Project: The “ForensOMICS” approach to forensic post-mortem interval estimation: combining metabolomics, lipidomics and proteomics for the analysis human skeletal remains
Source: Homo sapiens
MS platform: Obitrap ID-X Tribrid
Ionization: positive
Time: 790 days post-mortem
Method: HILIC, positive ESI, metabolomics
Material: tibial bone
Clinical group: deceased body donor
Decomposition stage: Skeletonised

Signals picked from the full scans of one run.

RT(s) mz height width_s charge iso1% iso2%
99 492.426 6.6e4 4 - - -
99 840.124 7.6e4 4 - - -
100 682.544 2.3e5 6 1 39 -
100 638.519 2.1e5 6 - - -
100 726.607 2.0e5 5 1 45 -
100 858.686 1.9e5 6 1 37 -
100 814.660 1.9e5 6 1 50 -
100 610.488 1.7e5 6 - - -
100 522.435 1.6e5 8 - - -
100 594.492 1.5e5 6 1 43 -
100 902.713 1.1e5 3 - - -
100 668.530 1.1e5 5 - - -
100 828.675 8.4e4 3 - - -
100 634.140 8.3e4 4 - - -
100 638.554 8.2e4 2 - - -
100 594.525 6.5e4 5 - - -
100 462.415 5.7e4 5 - - -
100 687.508 5.6e4 4 - - -
100 391.284 5.1e4 3 - - -
100 628.193 4.9e4 6 - - -
100 770.596 3.2e5 4 1 51 -
100 522.471 2.8e5 4 1 37 -
100 403.232 2.7e5 4 - - -
100 770.634 2.6e5 5 1 48 -
100 726.570 2.4e5 6 1 61 -
100 654.514 1.9e5 4 1 53 -
100 478.446 1.9e5 3 - - -
100 566.461 1.8e5 6 1 31 -
100 580.513 1.7e5 4 1 48 -
100 473.317 1.5e5 4 - - -
100 859.651 1.5e5 5 - - -
100 308.043 1.5e5 6 - - -
100 682.580 1.5e5 5 - - -
100 536.487 1.4e5 4 - - -
100 371.315 1.3e5 5 - - -
100 624.503 1.2e5 6 - - -
100 419.036 1.2e5 4 - - -
100 422.347 1.2e5 4 - - -
100 872.701 1.0e5 3 - - -
100 393.297 9.3e4 3 - - -
100 392.337 8.5e4 2 - - -
100 518.369 8.1e4 3 - - -
100 712.555 7.7e4 5 - - -
100 310.041 7.6e4 6 - - -
100 716.526 7.1e4 5 - - -
100 464.394 6.8e4 4 - - -
100 784.649 6.5e4 4 - - -
101 389.362 2.6e5 5 - - -
101 520.354 1.4e5 3 - - -
101 477.414 1.3e5 4 - - -
101 932.721 1.0e5 5 - - -
101 506.440 7.9e4 6 - - -
101 519.374 6.1e4 6 - - -
102 698.540 2.3e5 5 - - -
102 463.398 2.1e5 6 - - -
102 369.125 1.7e5 4 - - -
102 504.381 1.5e5 3 - - -
102 251.980 8.7e4 4 - - -
102 279.158 7.2e4 7 - - -
102 830.616 3.2e5 6 1 41 -
102 858.648 3.2e5 5 - - -
102 758.596 3.2e5 5 1 44 -
102 447.404 3.0e5 6 1 32 -
102 742.565 3.0e5 5 1 41 -
102 361.221 3.0e5 4 - - -
102 499.396 3.0e5 3 - - -
102 874.642 3.0e5 6 1 47 -
102 543.421 3.0e5 6 - - -
102 918.669 2.8e5 6 1 52 -
102 441.354 2.8e5 3 - - -
102 787.631 2.6e5 5 - - -
102 554.488 2.4e5 6 - - -
102 587.447 2.2e5 4 - - -
102 492.323 1.9e5 7 1 42 -
102 406.388 1.9e5 3 - - -
102 888.695 1.8e5 5 1 59 -
102 815.626 1.8e5 5 - - -
102 444.379 1.7e5 6 - - -
102 874.681 1.7e5 5 - - -
102 455.370 1.5e5 2 - - -
102 325.224 1.5e5 3 - - -
102 270.278 1.5e5 3 - - -
102 514.414 1.4e5 5 - - -
102 449.383 1.4e5 2 - - -
102 149.023 1.3e5 7 - - -
102 491.429 1.2e5 6 - - -
102 478.410 1.1e5 8 - - -
102 519.404 1.0e5 6 2 62 -
102 284.294 9.8e4 3 - - -
102 244.190 9.4e4 4 - - -
102 635.476 8.2e4 3 - - -
102 362.973 7.7e4 2 - - -
103 228.195 3.0e5 5 - - -
103 226.179 2.7e5 3 - - -
103 526.895 2.4e5 6 - - -
103 155.046 2.4e5 5 - - -
103 802.622 2.1e5 4 - - -
103 351.179 1.7e5 4 - - -
103 209.153 1.6e5 3 - - -
103 512.879 1.6e5 6 - - -
